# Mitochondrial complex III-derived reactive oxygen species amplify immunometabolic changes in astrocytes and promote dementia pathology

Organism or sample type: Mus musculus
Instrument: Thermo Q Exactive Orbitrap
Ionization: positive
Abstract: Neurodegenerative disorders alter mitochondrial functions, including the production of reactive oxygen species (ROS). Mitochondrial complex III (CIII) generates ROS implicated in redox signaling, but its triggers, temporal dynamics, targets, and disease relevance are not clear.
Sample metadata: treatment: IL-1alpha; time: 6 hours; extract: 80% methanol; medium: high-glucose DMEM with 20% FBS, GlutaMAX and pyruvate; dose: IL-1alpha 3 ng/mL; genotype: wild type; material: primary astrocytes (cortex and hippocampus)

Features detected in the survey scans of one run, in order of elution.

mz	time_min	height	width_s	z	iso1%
240.027	9.10	4.6e4	27	-	-
241.049	9.10	4.4e4	25	-	-
124.020	9.10	3.7e4	7	-	-
144.032	9.10	3.5e4	27	-	-
89.071	9.10	3.3e4	44	-	-
181.014	9.12	5.2e4	7	-	-
357.212	9.12	4.4e4	18	-	-
244.129	9.12	3.1e4	13	-	-
177.087	9.14	6.2e4	10	-	-
157.061	9.16	5.6e4	15	-	-
151.086	9.16	4.6e4	49	-	-
126.128	9.16	4.5e4	157	-	-
222.000	9.16	3.9e4	38	-	-
248.004	9.16	3.3e4	34	-	-
165.058	9.18	9.2e4	18	-	-
152.037	9.18	3.9e4	14	-	-
185.092	9.18	3.8e4	41	-	-
100.112	9.18	3.6e4	48	-	-
288.030	9.18	3.3e4	28	-	-
432.008	9.18	3.3e4	18	-	-
361.083	9.21	7.6e4	14	-	-
118.081	9.21	4.8e4	11	-	-
153.066	9.21	4.2e4	48	-	-
324.026	9.21	3.9e4	29	-	-
350.018	9.23	7.5e4	30	-	-
308.025	9.23	3.2e4	29	-	-
313.000	9.25	5.3e4	35	-	-
119.083	9.25	3.5e4	36	-	-
282.068	9.27	3.2e5	18	1	19
210.100	9.27	1.5e5	41	-	-
132.065	9.27	1.3e5	17	-	-
227.087	9.27	6.3e4	23	-	-
197.089	9.27	6.1e4	11	-	-
203.006	9.27	5.1e4	38	-	-
118.090	9.27	4.8e4	30	-	-
112.075	9.27	4.5e4	42	-	-
145.097	9.27	3.5e4	48	-	-
140.082	9.27	3.2e4	47	-	-
176.139	9.29	3.0e5	37	-	-
118.082	9.29	5.8e4	32	-	-
203.015	9.29	4.0e4	17	-	-
349.046	9.31	4.8e4	15	-	-
363.099	9.33	1.9e5	11	1	18
147.076	9.33	1.2e5	14	-	-
347.067	9.33	6.1e4	17	-	-
241.041	9.33	5.1e4	15	-	-
284.065	9.33	4.6e4	17	-	-
184.065	9.33	3.8e4	12	-	-
330.051	9.33	3.4e4	19	-	-
165.060	9.33	3.1e4	24	-	-
157.097	9.33	3.1e4	33	-	-
345.026	9.33	3.1e4	19	-	-
387.134	9.35	1.3e5	13	1	20
165.058	9.35	8.7e4	31	-	-
304.050	9.35	8.0e4	18	-	-
385.081	9.35	7.3e4	10	-	-
303.032	9.35	6.4e4	17	-	-
118.090	9.35	5.9e4	37	-	-
328.072	9.35	5.4e4	19	-	-
194.048	9.35	4.1e4	19	-	-
351.026	9.35	4.0e4	18	-	-
206.088	9.35	4.0e4	19	-	-
344.058	9.35	3.5e4	14	-	-
325.014	9.35	3.3e4	17	-	-
218.113	9.38	2.1e5	13	-	-
429.070	9.38	5.2e4	18	1	39
369.049	9.38	4.5e4	17	-	-
369.061	9.38	4.4e4	15	-	-
120.090	9.38	3.7e4	43	-	-
169.133	9.38	3.5e4	41	-	-
127.050	9.40	1.4e5	13	-	-
457.111	9.44	4.0e4	16	-	-
263.028	9.46	1.1e5	32	-	-
243.983	9.46	4.4e4	38	-	-
389.015	9.46	3.6e4	27	-	-
197.000	9.48	1.5e5	5	-	-
128.953	9.48	4.8e4	37	-	-
155.081	9.48	4.5e4	48	-	-
262.977	9.48	3.1e4	31	-	-
106.086	9.50	3.5e5	18	-	-
142.948	9.53	3.2e4	35	-	-
150.112	9.53	3.1e4	33	-	-
276.144	9.55	7.1e4	10	-	-
158.165	9.55	4.1e4	42	-	-
247.140	9.57	2.0e5	13	1	9
103.086	9.57	1.7e5	49	-	-
129.066	9.57	8.3e4	18	-	-
165.045	9.57	6.5e4	10	-	-
390.036	9.57	6.3e4	14	-	-
233.063	9.57	6.0e4	16	-	-
427.054	9.57	5.3e4	10	1	38
174.087	9.57	4.1e4	13	-	-
450.057	9.57	3.9e4	10	-	-
117.102	9.57	3.5e4	44	-	-
183.043	9.57	3.3e4	12	-	-
148.097	9.59	3.1e5	18	1	8
273.107	9.59	8.1e4	14	-	-
168.052	9.59	6.9e4	13	-	-
116.107	9.59	6.9e4	24	-	-
190.107	9.61	1.2e5	30	-	-
328.036	9.61	3.4e4	12	-	-
266.035	9.63	8.7e4	14	-	-
326.056	9.63	6.8e4	11	-	-
198.089	9.63	5.8e4	10	-	-
188.035	9.63	5.1e4	10	-	-
322.998	9.63	3.8e4	12	-	-
282.040	9.63	3.4e4	10	-	-
125.107	9.63	3.3e4	49	-	-
323.082	9.66	2.0e5	15	1	18
388.057	9.66	1.2e5	13	-	-
307.025	9.66	6.9e4	11	-	-
386.077	9.66	6.0e4	13	-	-
216.066	9.66	5.8e4	12	-	-
160.097	9.66	3.4e4	42	-	-
393.297	9.66	3.2e4	28	-	-
138.066	9.66	3.1e4	48	-	-
391.101	9.68	2.3e5	7	-	-
244.079	9.68	2.2e5	10	-	-
244.066	9.68	1.6e5	16	-	-
342.043	9.68	1.4e5	13	-	-
301.016	9.68	1.2e5	14	-	-
223.553	9.68	1.0e5	10	-	-
406.131	9.68	9.7e4	13	-	-
304.056	9.68	9.3e4	7	2	44
280.043	9.68	7.4e4	11	-	-
390.104	9.68	7.0e4	7	-	-
394.087	9.68	4.6e4	10	-	-
84.057	9.68	4.2e4	54	-	-
407.075	9.68	4.0e4	6	-	-
224.552	9.68	3.7e4	5	-	-
231.145	9.68	3.6e4	10	-	-
383.115	9.68	3.6e4	5	-	-
305.054	9.68	3.6e4	8	-	-
467.072	9.68	3.2e4	10	-	-
293.071	9.70	2.8e5	11	2	47
203.040	9.70	2.3e5	12	-	-
250.050	9.70	1.1e5	10	-	-
481.079	9.70	9.7e4	11	1	31
282.087	9.70	8.8e4	9	2	49
212.568	9.70	8.5e4	7	-	-
335.094	9.70	8.1e4	10	-	-
342.059	9.70	6.8e4	7	-	-
233.082	9.70	5.7e4	10	-	-
194.084	9.70	5.6e4	25	-	-
143.018	9.70	5.1e4	16	-	-
353.044	9.70	4.4e4	9	-	-
138.091	9.70	4.1e4	44	-	-
383.103	9.72	2.3e5	12	1	24
276.191	9.72	2.1e5	9	-	-
468.140	9.72	1.8e5	8	-	-
175.119	9.72	1.8e5	14	-	-
207.081	9.72	1.6e5	12	-	-
443.124	9.72	1.3e5	12	1	27
350.101	9.72	1.1e5	10	-	-
147.113	9.72	1.1e5	11	-	-
558.119	9.72	9.7e4	6	-	-
230.121	9.72	9.6e4	15	-	-
290.547	9.72	9.0e4	10	-	-
648.204	9.72	6.1e4	6	-	-
422.090	9.72	5.7e4	8	-	-
147.022	9.72	5.4e4	14	-	-
332.146	9.72	4.3e4	6	-	-
195.122	9.72	4.1e4	43	-	-
230.139	9.72	3.6e4	50	-	-
109.076	9.72	3.6e4	53	-	-
241.559	9.74	3.2e5	7	2	40
202.180	9.74	2.6e5	85	-	-
331.591	9.74	2.4e5	7	2	39
262.072	9.74	2.3e5	12	2	47
251.088	9.74	2.1e5	12	2	29
300.592	9.74	2.1e5	11	-	-
231.573	9.74	1.9e5	19	-	-
203.139	9.74	1.8e5	20	-	-
370.111	9.74	1.6e5	12	-	-
329.067	9.74	1.6e5	6	2	43
222.565	9.74	1.5e5	8	-	-
213.098	9.74	1.4e5	7	-	-
343.075	9.74	1.3e5	8	-	-
170.062	9.74	1.1e5	10	-	-
378.056	9.74	9.9e4	7	-	-
202.051	9.74	9.6e4	6	-	-
332.590	9.74	9.1e4	7	-	-
223.066	9.74	8.0e4	5	-	-
205.118	9.74	7.6e4	10	-	-
374.638	9.74	7.5e4	7	-	-
460.142	9.74	7.0e4	16	-	-
182.568	9.74	6.8e4	5	-	-
232.062	9.74	6.5e4	10	-	-
496.118	9.74	6.1e4	6	-	-
330.066	9.74	5.7e4	6	-	-
542.133	9.74	5.5e4	10	-	-
316.055	9.74	5.3e4	5	-	-
170.081	9.74	4.7e4	14	-	-
184.181	9.74	4.4e4	53	-	-
281.078	9.76	2.7e5	10	-	-
341.102	9.76	2.7e5	16	-	-
491.179	9.76	2.1e5	7	-	-
146.165	9.76	2.0e5	59	-	-
440.134	9.76	1.7e5	8	2	42
600.177	9.76	1.4e5	7	-	-
426.625	9.76	1.3e5	8	-	-
286.139	9.76	1.1e5	11	-	-
70.021	9.76	1.1e5	10	-	-
201.559	9.76	9.0e4	6	-	-
573.158	9.76	8.8e4	10	-	-
242.558	9.76	8.7e4	8	-	-
237.195	9.76	6.9e4	6	-	-
71.072	9.76	6.6e4	10	-	-
264.118	9.76	5.6e4	10	-	-
166.048	9.76	4.2e4	7	-	-
392.192	9.76	3.1e4	6	-	-
597.202	9.78	2.2e5	12	1	47
280.745	9.78	1.2e5	16	-	-
365.779	9.78	1.1e5	11	-	-
219.133	9.78	1.1e5	8	-	-
165.065	9.78	7.5e4	7	-	-
140.010	9.78	6.1e4	16	-	-
358.456	9.80	2.5e5	8	3	56
555.174	9.80	1.1e5	6	-	-
438.647	9.80	9.4e4	6	-	-
568.684	9.80	9.4e4	13	2	85
258.000	9.80	9.0e4	12	-	-
540.201	9.80	8.7e4	12	-	-
668.238	9.80	8.5e4	5	-	-
116.143	9.80	8.0e4	53	-	-
252.589	9.80	6.1e4	5	-	-
336.087	9.82	3.2e5	14	-	-
280.580	9.82	3.1e5	18	-	-
520.163	9.82	3.0e5	13	1	34
362.083	9.82	2.7e5	16	1	15
586.173	9.82	2.7e5	11	2	38
284.106	9.82	2.3e5	13	-	-
537.681	9.82	2.2e5	12	1	46
122.096	9.82	1.5e5	245	-	-
697.235	9.82	1.3e5	8	2	67
98.983	9.82	1.3e5	10	-	-
635.157	9.82	1.2e5	11	-	-
503.189	9.82	1.2e5	10	-	-
277.083	9.82	9.9e4	11	-	-
318.083	9.82	9.3e4	6	-	-
784.801	9.82	8.7e4	8	-	-
714.724	9.82	8.6e4	10	-	-
71.072	9.82	8.4e4	7	-	-
857.277	9.82	8.4e4	11	-	-
283.110	9.82	7.3e4	7	-	-
683.727	9.82	4.1e4	10	-	-
451.481	9.82	3.7e4	8	-	-
361.209	9.84	1.6e5	10	-	-
444.158	9.84	1.2e5	6	-	-
620.722	9.84	9.6e4	10	-	-
366.447	9.84	8.8e4	12	-	-
255.081	9.84	7.3e4	7	-	-
696.732	9.84	7.2e4	5	-	-
631.213	9.84	3.7e4	7	-	-
239.558	9.84	3.6e4	7	-	-
715.223	9.84	3.3e4	10	-	-
206.072	9.86	1.7e5	16	-	-
72.748	9.86	1.6e5	8	-	-
457.624	9.86	1.5e5	10	-	-
410.130	9.86	1.4e5	5	-	-
911.849	9.86	1.2e5	7	2	73
486.220	9.86	1.1e5	12	-	-
658.740	9.86	9.7e4	7	-	-
191.102	9.86	9.5e4	14	-	-
631.740	9.86	8.7e4	12	-	-
405.634	9.86	8.5e4	8	-	-
72.804	9.86	8.4e4	8	-	-
361.086	9.86	8.3e4	8	-	-
772.313	9.86	8.2e4	8	-	-
232.076	9.86	8.2e4	8	-	-
370.611	9.86	7.9e4	14	-	-
138.055	9.86	7.1e4	55	-	-
72.747	9.86	6.5e4	10	-	-
777.935	9.86	3.3e4	8	-	-
258.087	9.88	2.5e5	16	-	-
342.097	9.88	2.2e5	16	-	-
301.590	9.88	1.1e5	14	-	-
602.717	9.90	1.6e5	8	-	-
646.281	9.90	1.5e5	8	-	-
446.158	9.90	1.5e5	6	-	-
100.563	9.90	7.1e4	7	-	-
249.155	9.92	2.9e5	14	-	-
474.165	9.92	2.7e5	7	2	42
542.231	9.92	2.5e5	8	-	-
190.129	9.92	2.3e5	8	-	-
925.345	9.92	1.5e5	6	-	-
596.714	9.92	1.4e5	7	-	-
134.077	9.92	1.3e5	10	-	-
913.340	9.92	1.3e5	5	-	-
591.731	9.92	1.2e5	6	-	-
283.116	9.92	1.1e5	7	-	-
830.258	9.92	1.1e5	14	-	-
537.697	9.92	1.1e5	10	-	-
530.190	9.92	1.0e5	12	-	-
427.623	9.92	9.7e4	11	-	-
556.173	9.92	8.9e4	10	-	-
684.726	9.92	8.1e4	10	-	-
87.079	9.92	7.9e4	18	-	-
658.240	9.92	7.9e4	7	-	-
115.050	9.94	7.7e4	16	-	-
301.088	9.96	1.7e5	7	-	-
410.130	9.96	1.1e5	5	-	-
185.067	9.96	6.9e4	7	-	-
344.133	9.96	6.4e4	8	-	-
656.239	9.98	3.0e5	6	1	36
468.163	9.98	2.6e5	8	-	-
290.104	9.98	1.5e5	6	-	-
329.067	9.98	1.3e5	6	-	-
201.071	9.98	1.1e5	10	-	-
345.613	9.98	9.6e4	5	-	-
205.580	9.98	6.7e4	6	-	-
486.169	10.00	2.5e5	8	-	-
692.251	10.00	1.8e5	5	-	-
566.217	10.00	1.6e5	6	-	-
285.127	10.00	1.4e5	6	-	-
579.200	10.00	1.3e5	7	-	-
598.215	10.00	1.2e5	8	2	52
530.206	10.00	1.1e5	6	-	-
177.074	10.00	1.1e5	6	-	-
401.162	10.00	9.0e4	7	-	-
72.055	10.00	8.1e4	11	-	-
161.056	10.00	7.6e4	22	-	-
276.585	10.00	3.3e4	6	-	-
170.032	10.02	2.0e5	8	-	-
271.584	10.02	1.9e5	8	-	-
405.208	10.02	1.4e5	13	-	-
120.059	10.02	1.2e5	16	-	-
411.146	10.02	1.1e5	19	-	-
518.195	10.02	1.1e5	7	-	-
502.161	10.02	1.0e5	7	-	-
330.114	10.02	8.5e4	6	-	-
120.055	10.02	7.1e4	10	-	-
343.164	10.02	6.8e4	10	-	-
497.113	10.02	6.7e4	7	-	-
201.560	10.02	6.5e4	7	-	-
123.040	10.02	6.1e4	29	-	-
540.176	10.02	5.9e4	6	-	-
264.118	10.02	5.6e4	7	-	-
243.082	10.04	1.8e5	19	-	-
469.661	10.04	7.7e4	11	-	-
248.573	10.04	5.2e4	8	-	-
122.060	10.04	4.4e4	56	-	-
126.091	10.04	3.7e4	26	-	-
246.087	10.04	3.6e4	7	-	-
217.129	10.06	3.5e5	13	1	7
330.122	10.06	1.2e5	10	2	36
235.079	10.06	1.1e5	20	-	-
120.056	10.06	7.7e4	6	-	-
216.065	10.06	7.4e4	18	-	-
139.086	10.06	5.8e4	11	-	-
306.597	10.06	5.3e4	12	-	-
186.185	10.06	5.3e4	13	-	-
288.591	10.06	5.2e4	7	-	-
125.090	10.06	4.9e4	31	-	-
150.056	10.06	3.4e4	12	-	-
468.140	10.08	2.2e5	17	-	-
230.095	10.08	2.1e5	12	-	-
252.077	10.08	1.4e5	13	-	-
143.081	10.08	1.3e5	19	-	-
341.107	10.08	1.2e5	7	2	44
139.050	10.08	1.0e5	26	-	-
262.128	10.08	9.8e4	11	-	-
112.087	10.08	9.5e4	17	-	-
281.088	10.08	7.1e4	8	-	-
218.149	10.08	6.8e4	8	-	-
272.085	10.08	6.2e4	10	-	-
332.605	10.08	6.0e4	10	-	-
144.102	10.08	5.8e4	24	-	-
127.058	10.08	5.4e4	17	-	-
521.193	10.10	3.0e5	10	1	32
156.066	10.10	2.0e5	12	-	-
164.091	10.10	1.8e5	13	-	-
217.067	10.10	1.4e5	12	-	-
156.090	10.10	1.3e5	11	-	-
97.076	10.10	8.8e4	26	-	-
263.090	10.10	7.3e4	11	-	-
128.107	10.10	6.7e4	11	-	-
167.081	10.10	6.2e4	32	-	-
112.050	10.10	5.1e4	6	-	-
462.141	10.10	4.5e4	10	-	-
202.056	10.12	3.5e5	18	1	13
91.052	10.12	1.4e5	16	-	-
359.069	10.12	1.3e5	11	-	-
344.090	10.12	1.1e5	12	-	-
88.076	10.12	9.4e4	19	-	-
297.104	10.12	9.1e4	12	-	-
462.156	10.12	8.1e4	8	-	-
150.058	10.12	7.0e4	22	-	-
331.054	10.12	6.7e4	11	-	-
180.062	10.12	6.1e4	13	-	-
117.102	10.12	4.9e4	11	-	-
343.083	10.12	4.8e4	6	-	-
230.078	10.12	4.5e4	10	-	-
283.075	10.12	4.2e4	12	-	-
200.996	10.12	4.1e4	16	-	-
208.081	10.12	3.4e4	11	-	-
260.123	10.14	1.7e5	12	-	-
367.065	10.14	1.7e5	16	-	-
384.109	10.14	1.2e5	12	-	-
302.119	10.14	9.9e4	11	-	-
